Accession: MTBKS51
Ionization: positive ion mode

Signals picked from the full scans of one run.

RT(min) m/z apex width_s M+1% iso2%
4.87 706.104 1.1e2 4 - -
4.87 1414.175 9.3e1 4 - -
4.87 355.068 8.7e1 3 - -
4.87 738.075 7.8e1 3 - -
4.87 665.114 7.8e1 4 - -
4.87 739.059 7.6e1 4 - -
4.87 531.095 6.6e1 3 - -
4.87 1413.183 6.1e1 4 - -
4.87 601.050 5.9e1 4 - -
4.87 695.127 4.9e1 3 - -
4.87 499.068 3.6e1 4 - -
4.88 395.003 1.2e2 5 - -
4.88 633.086 1.2e2 3 35 -
4.88 700.147 1.1e2 3 - -
4.88 1414.197 9.5e1 3 - -
4.88 383.101 9.4e1 5 - -
4.88 545.107 9.3e1 4 - -
4.88 987.159 9.0e1 3 - -
4.88 1073.120 9.0e1 3 - -
4.88 1059.110 8.6e1 4 - -
4.88 342.086 7.0e1 5 - -
4.88 373.072 5.9e1 4 - -
4.88 1019.185 5.6e1 3 74 -
4.88 207.291 5.4e1 2 - -
4.88 733.059 5.2e1 3 - -
4.88 503.103 5.0e1 4 - -
4.88 1400.182 4.8e1 3 - -
4.88 369.090 4.8e1 3 - -
4.88 357.071 3.9e1 4 - -
4.88 700.615 3.9e1 5 - -
4.88 1043.169 3.3e1 3 - -
4.88 1063.143 3.1e1 3 - -
4.89 350.002 1.1e2 6 - -
4.89 680.137 9.6e1 3 - -
4.89 412.001 7.3e1 4 - -
4.89 663.100 4.9e1 3 - -
4.89 707.095 3.9e1 3 - -
4.89 809.293 3.7e1 2 - -
4.90 351.006 6.2e1 3 - -
4.90 331.111 4.4e1 4 - -
4.90 367.014 4.3e1 3 - -
4.93 365.162 7.5e1 4 - -
4.93 251.182 6.2e1 7 - -
4.93 102.013 3.4e1 3 - -
4.93 154.991 3.1e1 5 - -
4.96 393.992 8.5e1 4 - -
4.96 1046.171 7.2e1 4 - -
4.96 738.069 6.9e1 4 - -
4.96 1128.037 3.9e1 3 - -
4.96 398.990 3.6e1 3 - -
4.96 364.066 3.3e1 7 - -
4.96 339.065 1.2e2 9 - -
4.96 719.069 1.1e2 4 - -
4.96 649.114 7.5e1 6 - -
4.96 355.061 4.4e1 3 - -
4.96 373.068 3.3e1 3 - -
4.97 513.071 6.5e1 4 - -
4.97 342.079 6.0e1 2 - -
4.97 679.133 5.8e1 4 39 -
4.97 386.132 4.1e1 3 - -
4.98 396.995 6.7e1 2 - -
5.01 1181.261 4.5e1 5 - -
5.04 538.216 3.1e1 3 - -
5.05 341.130 5.6e1 4 - -
5.05 191.033 5.3e1 4 - -
5.07 182.189 8.8e1 5 21 -
5.07 182.191 8.6e1 5 21 -
5.10 111.984 3.7e1 15 - -
5.11 335.057 3.9e1 5 - -
5.11 612.094 3.6e1 4 - -
5.11 207.139 3.1e1 5 - -
5.19 384.142 1.0e2 3 - -
5.19 238.092 6.9e1 5 - -
5.19 124.112 5.4e1 4 - -
5.19 408.101 4.1e1 5 - -
5.20 437.055 1.1e2 3 - -
5.20 188.110 7.7e1 5 - -
5.20 518.017 5.9e1 4 - -
5.21 204.087 3.1e1 6 - -
5.24 111.980 3.4e1 14 - -
5.24 143.039 3.3e1 12 - -
5.29 112.017 3.9e1 21 - -
5.31 747.294 7.6e1 5 45 -
5.31 186.955 7.5e1 5 - -
5.32 158.002 1.1e2 35 - -
5.32 102.014 6.6e1 56 - -
5.32 182.977 3.5e1 7 - -
5.33 839.303 9.6e1 7 42 -
5.34 823.300 4.5e1 6 - -
5.35 130.009 7.8e1 36 - -
5.41 207.063 8.4e1 6 - -
5.41 692.084 3.7e1 3 - -
5.42 610.194 5.1e1 4 - -
5.43 624.204 6.2e1 6 - -
5.43 647.104 3.2e1 5 - -
5.44 615.151 3.4e1 4 - -
5.45 186.958 8.6e1 29 - -
5.45 693.099 3.2e1 5 - -
5.48 154.987 4.0e1 9 - -
5.51 610.186 8.2e1 6 - -
5.53 186.955 8.4e1 9 - -
5.54 128.952 7.8e1 45 5 -
5.57 182.981 3.6e1 6 - -
5.60 154.991 4.0e1 5 - -
5.62 111.981 3.4e1 19 - -
5.62 115.964 3.2e1 4 - -
5.68 202.126 8.3e1 5 - -
5.68 182.973 3.2e1 5 - -
5.70 130.008 7.0e1 22 - -
5.70 154.990 5.0e1 14 - -
5.71 777.306 1.1e2 7 - -
5.71 207.160 3.9e1 4 - -
5.72 309.225 4.6e1 3 - -
5.72 631.123 4.1e1 7 - -
5.72 615.138 4.1e1 6 - -
5.72 610.194 3.3e1 4 - -
5.72 592.161 1.2e2 6 32 -
5.72 207.063 9.7e1 7 - -
5.72 351.100 7.1e1 6 - -
5.72 441.040 4.4e1 3 - -
5.73 778.302 4.2e1 6 - -
5.74 646.076 5.5e1 6 - -
5.75 809.297 5.3e1 7 44 24
5.75 603.260 3.9e1 6 - -
5.76 604.266 3.5e1 5 - -
5.77 309.219 4.3e1 5 - -
5.78 647.085 3.2e1 3 - -
5.78 111.984 4.2e1 19 - -
5.81 186.957 8.7e1 41 - -
5.83 159.967 3.3e1 10 - -
5.88 955.202 6.0e1 3 47 -
5.88 420.141 5.7e1 7 - -
5.88 454.074 5.0e1 7 - -
5.89 531.024 4.4e1 7 - -
5.89 1026.146 4.1e1 6 - -
5.89 1028.148 3.4e1 6 - -
5.89 121.101 3.3e1 6 - -
5.89 1009.116 3.1e1 5 - -
5.89 434.068 1.1e2 8 24 -
5.89 536.024 6.0e1 7 27 -
5.89 766.114 5.4e1 5 - -
5.89 892.268 4.7e1 6 69 -
5.89 899.216 4.1e1 6 - -
5.89 891.245 3.9e1 7 - -
5.91 502.070 7.3e1 7 24 -
5.91 453.068 6.9e1 3 - -
5.92 524.126 5.5e1 6 - -
5.92 535.027 4.2e1 8 - -
5.92 380.147 3.9e1 5 - -
5.92 170.099 3.8e1 7 - -
5.93 516.061 6.2e1 9 - -
5.93 449.073 3.6e1 5 33 -
5.93 474.152 3.2e1 3 - -
5.94 436.112 4.0e1 5 - -
5.94 467.059 3.2e1 8 - -
5.96 369.108 9.1e1 6 - -
5.96 610.198 3.1e1 7 - -
5.98 369.112 9.9e1 9 18 -
5.98 111.980 3.3e1 7 - -
6.00 325.098 3.2e1 5 - -
6.00 154.989 5.0e1 11 - -
6.05 141.959 6.8e1 6 - -
6.06 154.986 4.4e1 7 - -
6.06 111.985 3.7e1 7 - -
6.08 369.107 4.9e1 3 - -
6.11 102.014 5.4e1 14 - -
6.11 543.193 4.3e1 6 - -
6.15 154.992 4.9e1 3 - -
6.17 130.967 1.0e2 76 - -
6.17 575.162 9.5e1 6 - -
6.24 575.158 9.7e1 16 - -
6.27 576.163 3.8e1 14 - -
6.29 169.980 3.5e1 15 - -
6.32 154.989 4.4e1 11 - -
6.32 111.987 3.4e1 4 - -
6.33 543.192 1.1e2 9 39 -
6.33 525.179 6.4e1 8 - -
6.35 111.982 4.1e1 14 - -
6.37 154.985 5.5e1 7 - -
6.51 154.988 5.1e1 13 - -
6.56 111.983 4.1e1 16 - -
6.60 143.039 3.1e1 19 - -
6.64 154.992 5.3e1 14 - -
6.69 141.960 8.8e1 44 - -
6.71 111.984 4.0e1 15 - -
6.72 159.966 3.1e1 17 - -
6.87 143.042 3.1e1 4 - -
6.87 154.988 5.6e1 14 - -
6.88 102.013 5.3e1 40 - -
6.92 102.017 5.0e1 6 - -
6.95 130.967 1.2e2 49 - -
6.96 186.956 9.0e1 35 - -
6.96 159.968 3.2e1 5 - -
7.02 102.014 5.5e1 15 - -
7.05 154.987 5.2e1 4 - -
7.09 141.960 7.7e1 55 - -
7.13 163.040 3.4e1 4 - -
7.17 169.978 3.7e1 4 - -
7.22 102.016 4.6e1 6 - -
7.25 169.976 3.5e1 11 - -
7.26 154.987 5.4e1 13 - -
7.26 182.974 3.2e1 4 - -
7.28 226.176 3.4e1 3 - -
7.32 111.981 3.6e1 5 - -
7.35 111.984 4.9e1 37 - -
7.36 143.040 3.5e1 50 - -
7.51 102.013 5.1e1 22 - -
7.53 182.978 3.7e1 5 - -
7.54 169.977 3.4e1 11 - -
7.55 171.994 3.6e1 20 - -
7.63 128.952 8.8e1 140 - -
7.74 102.013 5.1e1 40 - -
7.74 169.979 3.2e1 13 - -
7.81 141.961 7.3e1 18 - -
7.83 143.043 3.5e1 8 - -
7.84 482.202 3.4e1 4 - -
7.90 186.957 1.1e2 79 - -
7.95 317.047 4.1e1 7 - -
7.96 482.210 9.7e1 10 - -
7.96 154.991 4.4e1 10 - -
7.99 518.094 5.4e1 9 55 -
8.00 335.053 5.3e1 5 - -
8.01 182.974 3.7e1 4 - -
8.02 111.984 4.4e1 37 - -
8.02 159.966 3.6e1 21 - -
8.02 115.962 3.1e1 5 - -
8.02 128.952 9.0e1 43 - -
8.02 156.971 3.1e1 4 - -
8.05 169.978 3.8e1 44 - -
8.06 154.992 4.4e1 4 - -
8.07 143.040 3.1e1 25 - -
8.15 228.197 5.4e1 8 - -
8.19 111.982 4.1e1 13 - -
8.24 228.195 6.2e1 12 - -
8.28 482.216 3.8e1 7 - -
8.30 139.989 3.1e1 40 - -
8.38 102.016 4.7e1 5 - -
8.38 111.985 4.2e1 17 - -
8.41 156.971 3.3e1 13 - -
8.45 228.196 4.3e1 3 - -
8.46 130.008 8.7e1 155 - -
8.46 387.173 5.8e1 4 - -
8.47 154.988 5.4e1 10 - -
8.52 154.987 4.5e1 4 - -
8.54 141.960 8.2e1 74 - -
8.55 186.957 1.1e2 97 - -
8.55 130.967 1.1e2 185 - -
8.57 158.003 1.2e2 417 - -
8.61 102.013 3.7e1 17 - -
8.68 169.979 3.6e1 9 - -
8.68 182.979 3.4e1 4 - -
8.73 111.986 3.7e1 12 - -
8.75 154.989 5.0e1 7 - -
8.79 111.983 3.9e1 9 - -
8.88 128.952 8.5e1 89 - -
8.88 159.965 3.0e1 27 - -
8.92 281.099 9.7e1 6 - -
8.92 488.254 5.4e1 13 - -
8.92 366.029 4.4e1 5 - -
8.92 455.207 3.9e1 4 - -
8.93 486.083 1.1e2 4 - -
8.93 369.163 8.5e1 9 - -
8.93 795.317 5.3e1 4 - -
8.93 147.065 4.7e1 8 - -
8.93 827.241 4.3e1 3 - -
8.93 487.234 3.3e1 5 - -
8.94 486.087 1.3e2 9 - -
8.94 409.155 1.1e2 18 - -
8.94 487.092 6.9e1 7 - -
8.94 489.100 3.2e1 5 - -
8.95 425.127 1.0e2 10 27 -
8.95 826.239 5.0e1 3 - -
8.97 154.989 4.4e1 7 - -
8.99 143.041 3.2e1 43 - -
9.01 154.988 4.4e1 9 - -
9.01 433.232 4.2e1 5 - -
9.02 102.013 3.9e1 5 - -
9.03 487.095 4.3e1 7 - -
9.03 111.984 3.4e1 12 - -
9.04 159.966 3.6e1 8 - -
9.04 455.203 3.2e1 8 - -
9.05 466.209 6.6e1 12 - -
9.10 102.014 4.4e1 14 - -
9.12 790.346 6.8e1 8 51 -
9.15 475.242 3.1e1 10 - -
9.20 281.102 3.8e1 4 - -
9.23 288.286 6.9e1 8 - -
9.24 433.237 3.3e1 12 - -
9.25 130.010 7.0e1 4 7 -
9.28 409.152 5.7e1 12 - -
9.28 242.283 9.3e1 8 - -
9.28 101.072 3.2e1 27 - -
9.28 466.214 3.2e1 4 - -
9.29 154.990 4.5e1 6 - -
9.33 474.233 7.0e1 4 - -
9.33 389.173 4.4e1 4 - -
9.33 169.976 3.6e1 9 - -
9.34 281.101 4.1e1 8 - -
9.34 405.194 3.3e1 6 - -
9.38 154.994 4.0e1 7 - -
9.38 281.095 3.1e1 6 - -
9.39 389.177 5.1e1 5 - -
9.39 486.095 3.5e1 4 - -
9.44 111.984 3.5e1 12 - -
9.45 102.013 3.8e1 10 - -
9.46 159.969 3.1e1 10 - -
9.50 149.954 3.3e1 12 - -
9.51 128.953 7.3e1 15 - -
9.51 182.974 3.6e1 7 - -
9.56 141.961 7.4e1 83 - -
9.62 184.983 3.4e1 5 - -
9.65 154.989 4.6e1 20 - -
9.67 182.983 3.4e1 4 - -
9.67 158.005 9.5e1 7 - -
9.78 154.992 4.6e1 4 - -
9.78 182.979 4.3e1 3 - -
9.88 102.013 3.8e1 17 - -
9.89 139.989 3.7e1 47 - -
9.91 111.984 3.9e1 26 - -
9.94 101.071 3.4e1 8 - -
10.00 186.956 8.5e1 4 - -
10.00 154.989 4.6e1 11 - -
10.00 182.986 3.2e1 4 - -
10.01 346.289 1.2e2 12 - -
10.01 337.229 4.2e1 8 - -
10.02 135.118 5.8e1 23 - -
10.04 102.013 3.5e1 11 - -
10.05 381.254 3.6e1 4 - -
10.05 191.181 5.7e1 22 21 -
10.09 297.238 3.3e1 20 - -
10.11 341.259 3.8e1 4 - -
10.11 151.096 3.8e1 11 - -
10.11 111.984 3.4e1 22 - -
10.13 390.314 1.3e2 18 28 -
10.13 376.299 8.8e1 13 - -
10.15 381.250 6.0e1 7 - -
10.16 184.983 3.5e1 5 - -
10.19 346.292 6.3e1 6 - -
10.19 381.255 6.2e1 9 - -
10.21 128.954 7.1e1 7 - -
10.23 346.287 7.1e1 5 - -
10.23 341.263 3.2e1 4 19 -
10.24 102.014 4.4e1 16 - -
10.28 154.986 4.5e1 3 - -
10.33 113.965 9.0e1 99 - -
10.36 182.972 4.3e1 4 - -
10.40 135.117 3.1e1 15 - -
10.41 128.952 6.3e1 52 - -
10.53 154.993 3.6e1 5 - -
10.54 346.291 5.9e1 8 31 -
10.54 159.969 3.2e1 9 - -
10.57 186.958 9.3e1 33 - -
10.60 376.300 3.3e1 15 - -
10.62 186.957 9.1e1 15 - -
10.63 184.988 4.2e1 4 - -
10.65 115.965 3.4e1 35 - -
10.65 381.252 3.3e1 15 - -
10.67 184.981 3.5e1 3 - -
10.69 139.989 3.9e1 51 - -
10.71 130.009 7.7e1 147 - -
10.75 154.991 4.4e1 10 - -
10.76 141.962 6.5e1 8 - -
10.78 184.980 3.8e1 7 - -
10.82 354.275 3.2e1 7 - -
10.91 182.977 4.2e1 6 - -
10.91 154.994 3.5e1 6 - -
10.94 186.958 7.3e1 7 - -
10.96 110.018 6.5e1 402 - -
10.98 111.520 4.4e1 32 - -
11.00 154.988 5.2e1 22 - -
11.02 141.959 6.2e1 22 - -
11.04 186.959 8.4e1 26 - -
11.04 184.988 4.1e1 5 - -
11.04 182.976 3.9e1 5 - -
11.13 182.973 3.8e1 4 - -
11.16 141.961 6.5e1 28 - -
11.16 149.958 3.4e1 3 - -
11.19 154.992 3.2e1 5 - -
11.24 128.953 4.8e1 24 - -
11.35 182.975 4.2e1 3 - -
11.39 111.521 3.8e1 14 - -
11.41 184.985 4.2e1 7 - -
11.43 111.518 3.7e1 3 - -
11.46 154.986 3.8e1 10 - -
11.56 115.965 3.8e1 26 - -
11.57 186.959 7.0e1 10 - -
11.58 149.954 3.2e1 7 - -
11.59 335.276 4.3e1 6 - -
11.59 130.966 4.2e1 6 - -
11.69 130.969 4.0e1 8 - -
11.69 141.960 4.4e1 3 - -
11.71 616.445 3.7e1 7 - -
11.75 542.403 3.5e1 6 - -
11.75 498.391 3.3e1 6 - -
11.79 141.962 7.4e1 23 - -
11.79 498.383 4.9e1 4 - -
11.80 572.421 7.4e1 13 - -
11.80 158.961 1.2e2 6 15 -
11.80 141.958 5.5e1 5 - -
11.81 182.975 3.4e1 6 - -
